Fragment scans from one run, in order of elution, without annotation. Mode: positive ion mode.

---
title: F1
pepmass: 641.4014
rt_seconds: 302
mz_array: [333.202,207.098,247.128,315.193,334.206,287.160,206.127,331.184,229.077,355.179,331.167,337.185,316.197,335.214,261.142]
intensity_array: [100,26,16,15,14,12,10,6,4,4,4,4,3,3,3]

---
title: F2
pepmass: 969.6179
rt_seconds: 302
mz_array: [331.155,349.167,291.131,332.160,251.094,211.058,241.072,687.393,367.182,350.169,641.371,665.411,229.071,676.358,269.106,277.111,435.201,223.068,371.172,337.172,355.175,503.268,642.377,688.384,623.356,322.081,325.138,640.343,235.108,329.105,663.349,244.094,365.172,288.051,535.199,563.347]
intensity_array: [100,56,43,36,22,20,20,18,17,17,16,16,15,15,15,15,14,13,13,13,12,12,12,11,10,10,10,10,10,10,10,10,9,9,9,9]

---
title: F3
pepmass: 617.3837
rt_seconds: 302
mz_array: [333.202,207.098,334.208,309.199,206.127,287.162,331.153,247.131,316.191,315.191,229.076,335.186,310.200,335.211,311.210,154.032,191.088,405.200,288.172,394.143,279.109,195.096,209.103,227.129,248.135,325.167,336.246,223.126,235.129,267.136,372.691,105.912,124.052,260.152,181.047,247.089]
intensity_array: [100,67,37,37,22,20,20,17,17,14,14,13,12,12,10,10,10,10,9,8,8,8,8,8,8,8,8,8,8,8,8,7,7,7,7,7]

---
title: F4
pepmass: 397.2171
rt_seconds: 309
mz_array: [361.233,362.237,343.227,242.209,182.116,299.034,395.254,157.102,109.103,129.069,225.166,173.094,334.216,337.257,292.162,321.253,356.190,395.317,211.151,193.052,197.147,292.193,104.032,135.001,234.132,293.143,135.080,243.212,205.115,316.958,337.133,365.270,357.149]
intensity_array: [100,23,12,11,9,8,8,8,8,8,7,7,7,7,7,7,7,7,6,6,6,6,6,6,6,5,5,5,5,5,5,5,4]

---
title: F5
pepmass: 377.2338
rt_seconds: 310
mz_array: [375.210,344.251,288.174,122.097,255.232,137.137,151.074,272.173,253.142,304.034,194.160,334.240,158.984,254.143,286.081,340.140,288.209,334.136,261.081,303.244,159.082,250.088,271.976,357.235,361.305,279.178,359.277,375.288,119.083,159.114,252.129,361.165,374.152,169.100,213.029,165.092]
intensity_array: [100,78,64,61,59,58,58,57,55,55,54,53,51,51,51,51,49,49,48,48,47,47,47,47,47,45,45,45,43,43,43,43,43,42,42,41]

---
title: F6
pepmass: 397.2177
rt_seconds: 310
mz_array: [361.233,362.239,363.236,249.145,315.199,354.232,194.052,106.974,208.177,227.135,266.038,316.685,357.182,335.046,359.224,353.139,361.298,395.056,364.008,355.240,131.082,357.144,369.087,222.898,355.079,377.192,87.941,287.243]
intensity_array: [100,20,8,6,5,5,5,5,5,4,4,4,4,4,4,4,4,4,4,4,4,4,4,4,4,4,4,4]

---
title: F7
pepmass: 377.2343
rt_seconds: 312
mz_array: [375.215,375.270,253.142,344.256,320.176,171.120,319.140,207.058,235.159,257.188,289.177,292.914,288.168,113.058,275.196,138.094,248.203,299.192,180.052,266.125,175.084,252.107,305.226,331.862,175.011,220.031,276.203,281.105,282.159,346.273,363.317,304.232,121.064,291.125,336.176,185.048]
intensity_array: [100,55,52,47,36,36,36,35,35,35,34,34,33,32,32,32,32,32,31,30,29,29,29,29,28,28,28,28,28,28,28,27,27,27,27,26]

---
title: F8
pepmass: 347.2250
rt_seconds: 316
mz_array: [105.072,286.327,291.187,339.204,131.087,149.136,259.088,231.142,305.215,294.190,120.089,165.020,307.120,227.144,345.155,249.148,276.191,299.202,220.927,289.152,344.256,145.104,334.201,149.055,275.155,242.111,298.153,308.224,209.109,345.233]
intensity_array: [100,93,93,91,85,85,85,84,84,82,78,76,76,75,75,73,73,73,71,71,71,69,69,67,67,65,65,65,64,60]

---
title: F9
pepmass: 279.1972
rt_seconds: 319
mz_array: [277.179,123.115,277.208,277.138,173.129,91.063,181.130,137.134,129.092,173.170,259.258,137.057,151.031,218.067,207.105,261.011,95.084,156.159,169.000,261.221,267.947,161.069,177.121,197.058,252.057,129.049,189.121,195.137,217.154,122.095,126.062,177.161,194.061,197.089,263.134,153.004]
intensity_array: [100,69,62,54,50,43,41,35,34,34,32,31,31,31,30,30,30,30,30,30,30,29,29,29,29,28,28,28,28,27,27,27,27,27,27,27]

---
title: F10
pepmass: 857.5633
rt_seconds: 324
mz_array: [301.174,302.177,579.359,580.366,331.157,295.155]
intensity_array: [100,21,12,6,4,4]

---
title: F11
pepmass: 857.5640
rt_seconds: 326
mz_array: [301.173,302.176,579.358]
intensity_array: [100,21,8]

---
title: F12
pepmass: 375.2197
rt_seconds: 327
mz_array: [375.214,116.109,249.149,257.956,175.156,273.202,168.016,373.187,287.150,373.038,247.123,325.211,342.244,373.232,288.981,328.218]
intensity_array: [100,8,7,7,6,6,6,6,6,6,6,5,5,5,5,5]

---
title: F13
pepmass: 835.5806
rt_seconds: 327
mz_array: [301.175,579.361,580.363,302.176,581.366]
intensity_array: [100,87,29,20,6]

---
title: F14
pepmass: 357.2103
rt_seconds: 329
mz_array: [279.191,280.194,191.066,231.096,303.226,275.198,213.127]
intensity_array: [100,15,13,6,5,5,4]

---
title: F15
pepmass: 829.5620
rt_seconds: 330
mz_array: [573.341,574.344,301.172,579.359,575.344,576.339,571.379]
intensity_array: [100,36,31,27,10,3,3]

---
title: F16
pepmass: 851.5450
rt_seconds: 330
mz_array: [301.173,573.340,579.354,317.147,313.166,295.159,592.313,575.355,592.192,574.353,578.986,147.110,493.918,578.335,595.378,319.148,551.362,552.384,313.219,257.150,217.095,255.095,598.291,599.187,343.118,363.191,573.420,577.376,825.802,315.142,341.117,375.219,305.096,368.013,815.471,250.107]
intensity_array: [100,55,33,18,18,11,11,10,10,9,9,9,9,9,9,8,8,8,8,8,7,7,7,7,7,7,7,7,7,7,7,7,7,7,7,7]

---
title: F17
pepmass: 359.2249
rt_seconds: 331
mz_array: [279.192,280.195,357.201,191.067,182.153,192.070]
intensity_array: [100,19,19,11,4,3]

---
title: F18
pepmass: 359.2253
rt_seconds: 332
mz_array: [279.192,357.205,191.068,280.196,182.153,192.070,183.164,284.141,288.916,311.128,319.142,198.149,137.109,103.054,231.109,321.239,95.049,151.148,311.179,163.106,179.068,124.061,239.175,162.015,269.148,131.941,278.217,185.130,295.152,264.214,279.100,301.180,341.254,96.894,122.095,217.028]
intensity_array: [100,61,38,25,13,8,7,7,7,7,6,6,4,4,4,4,4,4,4,4,4,4,4,4,4,4,4,4,4,4,4,4,4,3,3,3]

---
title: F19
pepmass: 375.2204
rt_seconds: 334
mz_array: [373.198,301.175,295.156,313.167,315.171,183.075,237.114,162.977,135.110,264.130,293.215,95.061,199.137,215.170,263.124,312.034,362.946,343.275,142.038,217.013,159.045,343.205,258.941,293.031,299.196,223.131,275.202,309.074,347.173,218.953,245.116,271.061,230.157,335.160,137.056,294.245]
intensity_array: [100,57,53,44,38,36,36,35,34,34,34,33,33,31,31,31,31,30,29,29,29,29,28,28,28,27,27,27,27,27,27,27,26,26,25,25]

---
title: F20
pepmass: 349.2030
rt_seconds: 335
mz_array: [349.198,347.219,279.108,133.109,266.187,177.126,333.209,204.091,206.083,329.140,235.139,291.238,242.920,277.111,103.086,107.093,165.039,172.111,309.130,331.203,163.152,175.011,275.245,306.072,331.156,192.997,307.107,311.130,301.167,271.162,136.974,141.048,261.326,283.126,120.080,149.095]
intensity_array: [100,22,5,5,5,5,5,5,4,4,4,4,4,4,4,4,4,4,4,4,3,3,3,3,3,3,3,3,3,3,3,3,3,3,3,3]

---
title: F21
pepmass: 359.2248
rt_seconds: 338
mz_array: [279.193,151.037,228.108,357.200,227.098,313.165,280.191,173.053,293.209,281.200,275.198,257.113,135.120,241.199,253.161,311.130,189.168,187.063,322.242,211.125,319.227,340.209,356.265,328.197,191.067,283.110,105.038,137.061,143.975,275.152,230.124,298.172,309.169,357.138,103.955,105.068]
intensity_array: [100,61,43,30,26,20,20,19,19,18,18,17,15,15,15,15,14,14,13,13,13,13,13,12,12,12,12,12,12,12,12,12,12,12,11,11]

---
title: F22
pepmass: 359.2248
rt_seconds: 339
mz_array: [279.191,228.106,151.035,357.201,301.176,131.006,152.036,357.157,245.116,280.196,133.061,167.090,279.099,132.158,161.135,249.227,272.886,229.162,293.212,308.249,121.097,292.953,175.114,279.062,343.224,163.114,357.124,195.138,241.202,264.787,311.125,151.106,191.061,275.201,339.195,357.258]
intensity_array: [100,94,59,57,40,38,35,29,25,24,24,23,23,23,22,22,22,21,21,20,19,19,19,19,19,19,19,18,18,18,18,18,18,18,18,18]

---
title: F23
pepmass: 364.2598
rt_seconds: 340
mz_array: [362.240,286.307,328.031,361.225,327.231,362.684,235.163,289.129,359.187,159.064,236.095,269.157,301.210,362.184,199.050,218.014,240.961,179.100,149.985,186.921,275.159,191.987,212.951,362.146]
intensity_array: [100,28,24,24,23,23,22,21,21,20,20,19,19,19,18,18,18,17,17,17,16,15,15,14]

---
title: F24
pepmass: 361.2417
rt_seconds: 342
mz_array: [359.220,279.150,331.156,157.098,320.230,221.925,280.164,301.177,209.054,329.098,221.087,276.187,320.087,143.081,185.089,265.172,210.085,253.259,284.169,338.172,151.038,229.189,192.105,280.198,281.184,180.082,161.097,161.183,180.873,336.363,275.202]
intensity_array: [100,37,30,24,24,23,21,21,20,20,19,19,19,19,19,19,19,18,18,18,18,18,17,17,17,17,16,16,16,16,16]

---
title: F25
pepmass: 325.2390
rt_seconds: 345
mz_array: [277.211,163.106,161.132,278.218,173.131,159.117,259.203,133.097,145.102,309.200,171.116,228.126,217.166,117.066,151.111,245.084,157.098,177.121,135.075,206.094,211.145,217.198,307.205,323.146,68.017,175.141,119.088,280.231,285.062,285.099,286.312,107.085,131.083,152.116,194.022,283.093]
intensity_array: [100,68,63,54,53,49,48,44,43,41,39,39,37,37,37,36,35,35,35,35,35,34,34,33,32,32,32,32,32,32,32,31,31,31,31,31]

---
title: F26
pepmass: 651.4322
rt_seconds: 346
mz_array: [361.233,339.188,317.205,336.221,207.101,362.238,335.219,340.193,357.198,208.107,340.225,649.451,311.142,249.162,360.996,357.172,349.201,343.227,277.213,311.251,589.050,617.366,209.109,510.323,269.177,298.226,311.187,182.120,315.189,337.153,349.245,160.080,230.078,248.132,373.171,309.165]
intensity_array: [100,53,20,17,11,11,10,10,8,7,7,6,6,5,5,4,4,4,4,4,4,4,4,4,4,3,3,3,3,3,3,3,3,3,3,3]

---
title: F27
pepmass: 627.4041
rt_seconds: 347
mz_array: [317.207,318.207,351.188,335.220,625.373,333.170,246.123,325.228,314.236,266.093,625.250,366.241,395.120,315.194,466.445,340.188,335.189,405.160,490.987,625.462,286.310,302.229,179.161,594.288,301.178,359.205,457.177,163.065,207.096,229.083,624.308,318.096,56.909,220.933,229.143,278.218]
intensity_array: [100,33,11,11,9,7,7,7,7,6,6,6,6,6,5,5,5,5,5,5,5,5,5,5,5,5,5,4,4,4,4,4,4,4,4,4]

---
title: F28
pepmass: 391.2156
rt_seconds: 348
mz_array: [291.154,317.200,367.155,389.173,221.131,353.659,292.154,333.172,351.141,293.106,119.016,253.091,109.100,151.072,234.062,308.039,348.126,133.093,188.112,223.133,241.072,251.075,146.065,349.140,166.058,211.064,241.013,307.100,369.194,373.229,231.227,264.094,271.189,295.161,307.197,332.160]
intensity_array: [100,98,91,71,60,60,56,54,52,49,47,46,45,45,45,45,45,44,44,44,44,44,43,43,42,42,42,42,42,42,41,41,41,41,41,41]

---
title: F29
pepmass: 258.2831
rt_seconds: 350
mz_array: [256.300,189.162,207.173,151.111,190.166,161.129,109.103,208.177,127.074,163.146,124.083,165.167,107.084,141.084,133.101,197.114,50.064,123.939,91.865,134.106,145.100,238.228,109.919,189.066,215.100,134.978,211.203,156.091,166.162,209.182,111.114,123.079,191.177,241.155,179.185,181.197]
intensity_array: [100,73,71,45,45,40,39,39,32,32,31,30,28,26,25,20,19,19,18,18,18,17,17,17,17,17,17,16,16,16,16,16,16,16,15,15]

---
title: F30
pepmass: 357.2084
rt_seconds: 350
mz_array: [230.128,279.189,275.200,231.125,303.230,229.079,111.078,231.170,305.251,323.256,217.166,173.131,281.174,263.200,165.008,99.065,159.118,355.249,147.123,188.069,230.083,294.016,321.247,105.074,134.103,135.087,144.087,156.109,247.136,186.141,197.164,275.103,257.160,133.061,182.125,199.140]
intensity_array: [100,81,73,65,54,53,50,47,45,42,33,32,31,30,29,29,28,28,28,28,28,28,28,27,27,27,27,27,27,26,26,26,25,24,24,24]

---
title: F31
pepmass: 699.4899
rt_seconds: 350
mz_array: [361.234,362.237,363.248,364.249]
intensity_array: [100,26,21,6]

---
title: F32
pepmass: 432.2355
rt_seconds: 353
mz_array: [375.178,160.123,263.128,399.070,307.208,295.147,255.169,395.068,415.932,167.037,187.971,223.125,308.120,430.318,245.088,365.172,396.062,416.261,361.228,377.115,392.229,223.247,295.873,345.377,430.262,397.068]
intensity_array: [100,98,94,91,89,87,82,82,82,74,74,74,74,74,72,72,72,72,70,70,69,65,65,65,61,54]

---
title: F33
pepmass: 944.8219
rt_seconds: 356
mz_array: [484.894,482.897,446.917,486.892,410.943,480.899,488.886,408.948,448.917,483.901,485.894,412.938,444.922,487.893,390.955,386.964,411.952,315.008,352.983,259.940,481.903,219.973,257.945,450.913,414.942,447.930,201.021,523.918,316.999,409.949,185.993,424.937,381.017,458.919,184.037,385.158]
intensity_array: [100,78,36,29,23,23,17,15,14,12,12,11,11,11,8,8,7,7,6,6,6,6,5,5,5,5,5,4,4,4,4,4,3,3,3,3]

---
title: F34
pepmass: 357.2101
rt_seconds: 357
mz_array: [303.229,275.200,227.161,181.123,182.122,271.126,309.686,257.187,317.188,123.080,135.117,107.085,149.127,159.113,302.179,145.096,241.175,276.200,168.098,173.132,315.178,161.124,167.134,212.019,177.126,187.117,153.126,175.150,321.233,265.149,278.201,259.130,279.160,317.693,133.098,243.178]
intensity_array: [100,99,64,50,47,43,42,40,40,39,39,37,37,36,34,34,34,33,31,29,26,25,25,25,25,25,24,24,24,23,23,23,23,23,22,22]

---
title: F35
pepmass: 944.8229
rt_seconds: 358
mz_array: [484.893,482.896,446.918,480.898,486.890,448.916,483.897,408.947,410.944,412.936,485.894,481.897,444.922,488.890,445.918,447.925,411.950,388.968,445.932,352.977,450.912,487.891,372.967,389.965,449.917,460.908,409.946,317.006,414.936,221.981,413.941,464.920,392.990,483.949,371.071,489.892]
intensity_array: [100,94,38,35,34,32,21,16,16,16,14,13,11,10,7,7,6,6,5,5,5,5,5,5,4,4,4,4,4,3,3,3,3,3,3,3]

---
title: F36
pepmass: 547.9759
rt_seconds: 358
mz_array: [143.061,545.967,189.977,191.972,112.020,187.980,482.911,153.997,377.908,145.059,379.902,488.875,403.906,486.896,113.022,331.159,544.964,134.966,190.976,322.695,383.063,379.235,404.921,151.999,375.915,160.867,376.926,87.966,114.016,279.184,405.904,155.990,361.228,239.163,298.958,348.063]
intensity_array: [100,67,46,31,26,19,16,15,14,12,11,11,10,9,9,8,8,8,8,8,8,7,7,7,7,7,7,7,7,7,7,7,6,6,6,6]

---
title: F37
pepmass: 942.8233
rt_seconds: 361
mz_array: [482.897,484.895,480.899,486.892,410.944,446.920,408.945,448.917,483.901,444.925,485.894,412.940,481.902,388.961,386.972,350.986,361.239,411.948,447.923,315.012,482.970,445.925,450.914,488.882,257.943,352.987,317.018,524.926,390.960]
intensity_array: [100,83,54,31,30,28,27,18,16,15,10,9,8,7,7,6,5,5,5,5,5,5,5,5,4,4,3,3,3]

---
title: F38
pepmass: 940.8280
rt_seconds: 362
mz_array: [482.897,480.899,484.893,408.947,446.921,444.922,486.888,483.898,448.910,410.943,352.987,481.901,412.940,257.948,447.921,315.012,219.975,350.988,485.902,386.964,409.953,255.949,317.006,387.966,354.989]
intensity_array: [100,55,50,26,16,16,14,13,11,11,9,8,7,7,5,5,5,5,4,4,4,3,3,3,3]

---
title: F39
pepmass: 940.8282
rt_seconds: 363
mz_array: [482.895,484.891,480.901,446.916,410.943,408.945,481.899,444.920,486.890,448.915,485.894,483.899,412.939,352.980,183.995,445.920,185.997,413.940,411.951,447.928,361.236,480.982,414.962,315.005,395.126]
intensity_array: [100,60,54,16,15,15,11,10,10,10,8,8,7,5,5,5,4,4,4,4,3,3,3,3,3]

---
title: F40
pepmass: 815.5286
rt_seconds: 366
mz_array: [361.233,263.165,387.165,412.267,410.261,395.199,354.967,474.302,406.225,463.258,531.123,183.032,481.219,259.945,262.151,389.789,466.902,153.095,406.270,411.257,303.120,310.956,374.888,686.944,411.124,466.536,737.979,362.236,431.074,755.464,813.157,343.065,515.086,646.316,405.220,811.534]
intensity_array: [100,61,57,50,46,44,43,42,41,41,41,40,40,39,39,39,39,38,38,38,37,37,37,37,36,36,35,34,34,34,34,33,33,33,31,30]

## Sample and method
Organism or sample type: Cyanobacteria
MS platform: maXis
Preparation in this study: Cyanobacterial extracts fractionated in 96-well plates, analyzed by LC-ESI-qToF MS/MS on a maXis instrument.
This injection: method: LC-ESI-qToF MS/MS, maXis
Dataset: Cyanobacteria
MassIVE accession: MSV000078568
